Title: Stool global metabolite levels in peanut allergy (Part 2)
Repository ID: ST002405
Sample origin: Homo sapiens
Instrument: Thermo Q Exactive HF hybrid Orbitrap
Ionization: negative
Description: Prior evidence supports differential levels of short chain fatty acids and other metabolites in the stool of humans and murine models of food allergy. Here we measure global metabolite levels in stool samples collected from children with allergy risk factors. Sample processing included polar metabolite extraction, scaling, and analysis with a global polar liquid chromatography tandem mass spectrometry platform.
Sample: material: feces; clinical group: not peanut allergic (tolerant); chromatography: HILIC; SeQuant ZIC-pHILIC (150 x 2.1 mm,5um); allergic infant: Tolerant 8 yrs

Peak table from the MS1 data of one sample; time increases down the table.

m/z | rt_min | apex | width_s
131.071 | 9.86 | 5.4e4 | 22
131.034 | 9.88 | 2.0e5 | 45
125.035 | 9.88 | 8.9e4 | 14
128.071 | 9.88 | 7.5e4 | 8
90.027 | 9.88 | 5.0e4 | 59
387.225 | 9.91 | 1.4e5 | 24
386.131 | 9.91 | 6.5e4 | 12
165.002 | 9.91 | 5.4e4 | 12
212.041 | 9.91 | 5.1e4 | 19
209.045 | 9.94 | 1.4e5 | 14
151.026 | 9.94 | 1.1e5 | 6
373.209 | 9.94 | 7.6e4 | 24
171.077 | 9.94 | 6.3e4 | 14
95.979 | 9.94 | 5.1e4 | 15
300.072 | 9.94 | 4.9e4 | 17
157.050 | 9.94 | 4.6e4 | 16
149.012 | 9.94 | 4.5e4 | 12
246.098 | 9.96 | 3.3e5 | 15
158.118 | 9.96 | 2.9e5 | 12
101.023 | 9.96 | 1.9e5 | 51
258.098 | 9.96 | 1.8e5 | 14
201.076 | 9.96 | 1.8e5 | 11
296.989 | 9.96 | 1.2e5 | 11
180.059 | 9.96 | 9.5e4 | 13
193.071 | 9.96 | 7.2e4 | 14
103.998 | 9.96 | 6.7e4 | 9
129.055 | 9.96 | 4.6e4 | 11
224.056 | 9.99 | 3.3e5 | 12
174.077 | 9.99 | 3.2e5 | 14
253.093 | 9.99 | 1.8e5 | 27
91.039 | 9.99 | 1.7e5 | 23
294.991 | 9.99 | 1.7e5 | 12
267.072 | 9.99 | 1.4e5 | 19
99.044 | 9.99 | 1.4e5 | 12
228.088 | 9.99 | 1.2e5 | 12
87.008 | 9.99 | 1.1e5 | 52
207.051 | 9.99 | 9.9e4 | 88
302.135 | 9.99 | 9.3e4 | 14
203.092 | 9.99 | 9.2e4 | 12
144.103 | 9.99 | 8.7e4 | 15
